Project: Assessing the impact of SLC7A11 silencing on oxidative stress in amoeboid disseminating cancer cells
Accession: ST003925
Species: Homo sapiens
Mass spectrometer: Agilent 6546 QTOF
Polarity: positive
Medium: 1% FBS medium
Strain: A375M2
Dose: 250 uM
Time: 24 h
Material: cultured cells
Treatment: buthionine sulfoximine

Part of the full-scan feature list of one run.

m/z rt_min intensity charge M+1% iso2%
626.769 0.53 7.8e3 - - -
410.817 0.53 6.8e3 - - -
206.928 0.53 5.6e3 - - -
648.750 0.53 5.1e3 - - -
428.827 0.55 2.8e4 - - -
201.101 0.55 6.1e3 - - -
824.715 0.55 5.3e3 - - -
596.812 0.55 5.1e3 - - -
100.963 0.56 6.8e3 - - -
207.923 0.58 1.1e4 - - -
420.855 0.58 1.0e4 - - -
612.782 0.58 8.9e3 - - -
198.917 0.60 9.4e3 - - -
302.891 0.60 7.7e3 - - -
810.726 0.60 5.2e3 - - -
414.839 0.61 2.2e4 - - -
314.877 0.61 7.4e3 - - -
788.743 0.61 7.3e3 - - -
246.933 0.63 2.7e4 - - -
596.818 0.63 8.9e3 - - -
396.828 0.63 7.2e3 - - -
228.923 0.65 8.6e3 - - -
402.859 0.65 6.9e3 - - -
590.801 0.66 2.2e4 1 9 11
531.405 0.66 1.4e4 - - -
964.707 0.66 6.7e3 - - -
948.740 0.66 6.6e3 - - -
124.086 0.68 2.2e4 1 10 -
752.778 0.68 7.4e3 - - -
772.777 0.68 7.2e3 - - -
340.870 0.68 6.0e3 - - -
574.834 0.71 2.2e4 - - -
358.881 0.71 1.5e4 - - -
752.773 0.71 6.4e3 - - -
1300.674 0.71 5.4e3 - - -
103.955 0.73 1.7e4 - - -
126.054 0.73 1.3e4 - - -
105.953 0.73 7.8e3 - - -
728.817 0.75 2.6e4 1 9 -
750.797 0.75 1.7e4 - - -
1140.668 0.75 5.9e3 - - -
1278.684 0.76 6.9e3 - - -
1124.700 0.76 6.3e3 - - -
550.873 0.78 2.8e4 - - -
1080.743 0.78 1.7e4 1 14 14
766.764 0.78 1.7e4 - - -
926.759 0.78 1.3e4 - - -
1254.727 0.78 7.3e3 - - -
532.409 0.78 6.8e3 - - -
110.939 0.78 6.7e3 - - -
1132.677 0.78 5.8e3 - - -
923.018 0.78 5.4e3 - - -
880.821 0.78 5.2e3 - - -
942.727 0.80 1.1e4 - - -
375.904 0.80 8.4e3 - - -
1294.653 0.80 6.4e3 - - -
904.780 0.81 1.6e4 1 15 -
581.808 0.81 1.4e4 - - -
528.896 0.81 1.3e4 - - -
1102.722 0.81 1.2e4 1 16 -
1300.664 0.81 5.1e3 - - -
198.961 0.83 1.3e4 - - -
902.800 0.83 1.3e4 - - -
1316.631 0.83 5.6e3 - - -
252.142 0.83 5.3e3 - - -
114.091 0.83 5.0e3 - - -
742.806 0.85 2.2e4 - - -
726.838 0.85 1.6e4 - - -
748.820 0.85 1.3e4 - - -
1118.690 0.85 1.2e4 - - -
1078.764 0.85 1.1e4 - - -
704.859 0.85 6.4e3 - - -
176.979 0.86 2.7e4 - - -
1292.674 0.86 8.2e3 1 22 -
356.892 0.86 8.0e3 - - -
1452.676 0.86 5.4e3 - - -
1292.693 0.86 5.0e3 - - -
158.968 0.88 2.7e4 - - -
918.769 0.88 1.4e4 - - -
405.844 0.90 1.2e4 - - -
1116.709 0.90 1.1e4 - - -
1094.731 0.90 9.4e3 - - -
1276.706 0.90 6.6e3 - - -
940.748 0.91 1.4e4 - - -
770.801 0.91 8.3e3 - - -
178.974 0.93 6.6e3 - - -
1308.636 0.93 5.2e3 1 28 -
946.763 0.95 6.8e3 - - -
956.715 0.96 8.0e3 - - -
924.782 0.98 1.3e4 - - -
1100.745 0.98 8.9e3 - - -
603.788 0.98 6.5e3 - - -
1468.633 0.98 5.1e3 - - -
922.005 1.00 3.0e4 - - -
1140.669 1.00 5.2e3 - - -
1278.693 1.00 5.1e3 - - -
572.858 1.01 1.6e4 - - -
159.963 1.01 6.5e3 - - -
100.075 1.03 1.2e4 - - -
1468.649 1.03 5.1e3 - - -
568.846 1.03 5.0e3 - - -
1314.650 1.05 6.0e3 - - -
198.961 1.06 1.3e4 - - -
391.884 1.06 6.4e3 - - -
160.964 1.06 5.9e3 - - -
392.883 1.06 5.5e3 - - -
962.750 1.06 5.1e3 - - -
414.848 1.08 7.3e3 - - -
1160.671 1.08 5.1e3 - - -
394.871 1.11 6.9e3 - - -
1122.726 1.11 6.2e3 - - -
372.869 1.13 2.2e4 - - -
764.785 1.13 1.9e4 - - -
1138.691 1.13 6.7e3 - - -
770.810 1.16 5.8e3 - - -
588.824 1.18 2.6e4 - - -
780.752 1.18 1.0e4 - - -
396.895 1.20 1.9e4 - - -
923.008 1.20 7.4e3 - - -
419.085 1.20 6.1e3 - - -
902.820 1.21 5.1e3 - - -
594.839 1.25 9.7e3 - - -
962.730 1.25 7.8e3 - - -
427.826 1.25 6.2e3 - - -
786.767 1.30 1.0e4 - - -
904.781 1.30 6.7e3 - - -
198.961 1.31 1.1e4 - - -
136.061 1.31 7.3e3 - - -
772.778 1.31 5.6e3 - - -
984.710 1.35 5.7e3 - - -
508.000 1.35 5.4e3 - - -
978.694 1.45 5.4e3 - - -
610.805 1.46 1.3e4 - - -
924.783 1.48 6.1e3 - - -
418.877 1.51 1.1e4 - - -
616.821 1.51 5.2e3 - - -
214.926 1.53 1.7e4 - - -
394.850 1.53 7.6e3 - - -
590.818 1.55 5.3e3 - - -
200.928 1.56 1.7e4 - - -
136.930 1.56 1.2e4 - - -
802.732 1.56 8.0e3 - - -
414.852 1.60 6.1e3 - - -
396.885 1.63 1.0e4 - - -
198.961 1.63 7.8e3 - - -
201.101 1.66 9.2e3 - - -
808.748 1.68 6.5e3 - - -
196.916 1.71 1.4e4 - - -
604.790 1.76 1.3e4 - - -
550.878 1.76 6.5e3 - - -
158.968 1.85 1.2e4 - - -
626.771 1.85 9.3e3 - - -
632.787 1.86 8.3e3 - - -
392.880 1.86 5.4e3 - - -
922.997 1.90 5.5e3 - - -
612.783 1.91 5.1e3 - - -
202.923 1.93 1.8e4 - - -
109.943 1.95 1.6e4 - - -
236.909 2.01 6.4e3 - - -
214.927 2.11 2.0e4 - - -
824.716 2.13 5.1e3 - - -
406.852 2.15 1.4e4 - - -
212.879 2.15 1.4e4 - - -
450.810 2.15 9.4e3 - - -
230.889 2.16 1.7e4 - - -
198.962 2.16 6.1e3 - - -
444.799 2.21 8.9e3 - - -
314.880 2.25 5.2e3 - - -
252.870 2.26 6.3e3 - - -
572.855 2.26 5.0e3 - - -
510.825 2.28 6.7e3 - - -
224.885 2.28 6.0e3 - - -
296.916 2.28 5.9e3 - - -
200.899 2.30 5.6e3 - - -
654.769 2.30 5.2e3 - - -
314.877 2.31 6.9e3 - - -
278.905 2.36 1.4e4 - - -
233.890 2.36 6.3e3 - - -
410.817 2.38 8.3e3 - - -
116.941 2.40 3.3e4 - - -
380.867 2.40 5.8e3 - - -
252.867 2.40 5.6e3 - - -
440.860 2.41 7.0e3 - - -
264.898 2.41 6.2e3 - - -
226.896 2.46 6.7e3 - - -
456.825 2.48 1.1e4 - - -
356.882 2.48 5.3e3 - - -
196.916 2.50 1.5e4 - - -
428.827 2.51 3.4e4 - - -
126.936 2.53 9.3e3 - - -
118.927 2.53 8.4e3 - - -
218.910 2.55 8.7e3 - - -
304.886 2.55 7.1e3 - - -
648.752 2.55 7.1e3 - - -
320.851 2.55 5.2e3 - - -
242.916 2.56 1.0e4 - - -
434.843 2.58 2.0e4 - - -
374.915 2.58 9.1e3 - - -
271.916 2.60 7.2e3 - - -
642.738 2.60 5.5e3 - - -
218.889 2.61 1.2e4 - - -
160.180 2.61 5.8e3 - - -
302.891 2.63 1.3e4 - - -
117.931 2.63 1.3e4 - - -
258.881 2.63 8.3e3 - - -
298.869 2.66 1.5e4 - - -
206.929 2.70 5.4e3 - - -
197.923 2.71 9.5e3 - - -
356.892 2.71 8.0e3 - - -
418.867 2.71 7.3e3 - - -
216.897 2.71 5.6e3 - - -
413.849 2.71 5.2e3 - - -
396.873 2.73 2.3e4 1 38 -
396.885 2.73 1.3e4 1 22 -
375.904 2.73 8.5e3 - - -
208.908 2.73 7.2e3 2 38 -
378.863 2.73 6.4e3 - - -
304.873 2.73 5.7e3 - - -
594.805 2.73 5.6e3 - - -
305.895 2.73 5.0e3 - - -
120.953 2.75 1.4e4 - - -
189.935 2.75 1.1e4 2 40 -
220.921 2.75 1.1e4 - - -
418.854 2.75 7.3e3 1 39 -
298.902 2.75 6.7e3 - - -
146.173 2.75 6.2e3 - - -
316.879 2.75 5.5e3 2 63 -
310.885 2.75 5.2e3 - - -
111.459 2.76 1.6e4 - - -
162.919 2.76 9.7e3 - - -
216.950 2.76 7.7e3 - - -
297.906 2.76 6.4e3 2 53 -
418.844 2.76 6.2e3 - - -
258.918 2.76 5.7e3 - - -
300.877 2.76 5.0e3 - - -
364.890 2.76 5.0e3 - - -
130.948 2.78 1.4e4 - - -
308.891 2.78 9.4e3 2 63 -
244.945 2.78 8.2e3 - - -
221.955 2.78 7.5e3 - - -
103.943 2.78 7.4e3 - - -
102.951 2.78 6.6e3 - - -
199.940 2.80 2.6e4 - - -
209.924 2.80 2.3e4 2 42 -
200.919 2.80 1.4e4 2 35 -
180.938 2.80 1.0e4 - - -
119.964 2.80 9.3e3 - - -
288.897 2.80 8.8e3 - - -
244.910 2.80 8.2e3 - - -
309.889 2.80 7.7e3 2 54 -
464.846 2.80 7.6e3 - - -
336.890 2.80 6.7e3 1 28 -
102.961 2.80 5.8e3 - - -
201.918 2.80 5.8e3 - - -
269.914 2.80 5.3e3 - - -
132.470 2.80 5.2e3 - - -
200.937 2.81 2.2e4 - - -
210.923 2.81 1.2e4 2 33 -
124.961 2.81 9.3e3 - - -
115.956 2.81 7.6e3 - - -
334.901 2.81 6.5e3 - - -
190.899 2.81 6.1e3 - - -
122.466 2.81 5.5e3 - - -
449.869 2.81 5.1e3 - - -
100.963 2.83 2.5e4 - - -
111.957 2.83 1.8e4 - - -
220.909 2.83 1.8e4 - - -
110.015 2.83 1.0e4 - - -
104.940 2.83 8.1e3 - - -
448.868 2.83 7.5e3 - - -
142.922 2.83 7.0e3 - - -
238.919 2.83 6.2e3 - - -
350.868 2.83 5.1e3 - - -
160.932 2.83 5.1e3 - - -
268.912 2.85 2.8e4 - - -
144.946 2.85 1.7e4 - - -
131.471 2.85 1.1e4 - - -
145.446 2.85 1.0e4 - - -
334.889 2.85 9.8e3 - - -
217.913 2.85 8.0e3 - - -
221.910 2.85 7.0e3 - - -
139.973 2.85 6.7e3 - - -
268.946 2.85 6.2e3 - - -
277.899 2.85 6.0e3 - - -
450.867 2.85 5.8e3 - - -
178.933 2.85 5.1e3 - - -
267.915 2.86 2.7e4 - - -
282.892 2.86 2.2e4 1 21 23
307.941 2.86 2.1e4 1 35 41
286.913 2.86 1.9e4 - - -
266.926 2.86 1.7e4 1 30 35
118.947 2.86 1.3e4 - - -
243.912 2.86 1.3e4 2 50 -
143.969 2.86 7.6e3 - - -
140.970 2.86 6.9e3 - - -
222.907 2.86 6.7e3 - - -
335.891 2.86 6.0e3 - - -
251.900 2.86 5.9e3 2 42 -
152.934 2.86 5.1e3 - - -
138.972 2.88 2.1e4 - - -
101.953 2.88 1.2e4 - - -
145.944 2.88 1.0e4 - - -
222.941 2.88 7.1e3 - - -
278.899 2.88 5.2e3 - - -
288.909 2.91 1.0e4 - - -
126.127 2.93 2.1e4 1 10 -
310.890 2.93 1.2e4 - - -
220.933 2.93 6.5e3 - - -
959.962 2.93 5.8e3 - - -
272.943 2.95 2.1e4 - - -
164.920 2.95 1.6e4 - - -
600.281 2.95 1.5e4 1 30 -
582.271 2.95 1.4e4 1 20 -
332.872 2.95 1.2e4 - - -
408.918 2.95 1.1e4 - - -
468.849 2.95 1.1e4 - - -
263.145 2.95 1.0e4 - - -
400.860 2.95 9.2e3 - - -
340.931 2.95 8.8e3 - - -
204.956 2.95 8.1e3 - - -
536.835 2.95 7.3e3 - - -
288.919 2.95 7.2e3 - - -
604.823 2.96 9.7e3 - - -
740.797 2.96 9.1e3 - - -
680.865 2.96 9.0e3 - - -
748.853 2.96 8.1e3 - - -
816.840 2.96 7.7e3 - - -
612.878 2.96 7.4e3 - - -
672.812 2.96 7.2e3 - - -
808.785 2.96 7.0e3 - - -
476.905 2.96 6.6e3 - - -
224.905 2.96 6.6e3 - - -
544.890 2.96 5.9e3 - - -
952.816 2.96 5.8e3 - - -
944.754 2.96 5.4e3 - - -
1012.744 2.96 5.1e3 - - -
354.867 2.98 3.4e4 - - -
264.898 2.98 3.3e4 - - -
838.835 2.98 3.1e4 1 15 -
158.963 2.98 3.0e4 - - -
770.847 2.98 2.9e4 - - -
498.899 2.98 2.9e4 - - -
242.924 2.98 2.8e4 - - -
422.854 2.98 2.7e4 - - -
566.886 2.98 2.6e4 - - -
626.815 2.98 2.4e4 - - -
634.873 2.98 2.4e4 1 13 -
762.789 2.98 2.3e4 - - -
558.829 2.98 2.3e4 - - -
694.802 2.98 2.3e4 - - -
906.821 2.98 2.1e4 - - -
830.776 2.98 1.9e4 - - -
974.807 2.98 1.5e4 - - -
898.763 2.98 1.5e4 - - -
966.751 2.98 1.2e4 - - -
332.884 2.98 1.0e4 - - -
1034.738 2.98 9.5e3 - - -
302.853 2.98 8.7e3 - - -
786.822 2.98 7.8e3 - - -
162.950 2.98 7.7e3 - - -
378.898 2.98 7.7e3 - - -
854.808 2.98 7.4e3 - - -
718.834 2.98 7.0e3 - - -
370.840 2.98 6.2e3 - - -
710.771 2.98 5.9e3 - - -
650.846 2.98 5.6e3 - - -
280.871 2.98 5.5e3 - - -
922.793 2.98 5.5e3 - - -
514.869 2.98 5.4e3 - - -
1110.780 2.98 5.2e3 - - -
582.860 2.98 5.1e3 - - -
1042.795 3.00 9.7e3 - - -
1102.723 3.00 7.3e3 - - -
294.938 3.00 7.0e3 - - -
106.950 3.00 5.7e3 - - -
202.885 3.01 5.0e3 - - -
288.859 3.03 2.0e4 - - -
328.850 3.03 1.9e4 - - -
180.903 3.03 1.1e4 - - -
306.869 3.05 1.4e4 - - -
244.869 3.05 8.5e3 - - -
256.820 3.15 6.8e3 - - -
206.054 3.18 3.3e4 1 5 -
146.981 3.18 1.2e4 - - -
180.903 3.18 8.7e3 - - -
228.036 3.18 5.4e3 - - -
168.963 3.18 5.2e3 - - -
463.157 3.20 1.1e4 - - -
240.099 3.21 7.8e3 - - -
207.013 3.21 7.4e3 - - -
130.049 3.23 1.3e4 - - -
794.293 3.23 1.1e4 - - -
400.049 3.23 9.4e3 1 14 -
553.167 3.23 8.4e3 1 27 -
199.035 3.23 8.4e3 - - -
448.141 3.23 5.2e3 - - -
164.029 3.25 2.3e4 - - -
338.050 3.25 7.9e3 - - -
236.991 3.25 5.3e3 - - -
449.125 3.28 9.9e3 - - -
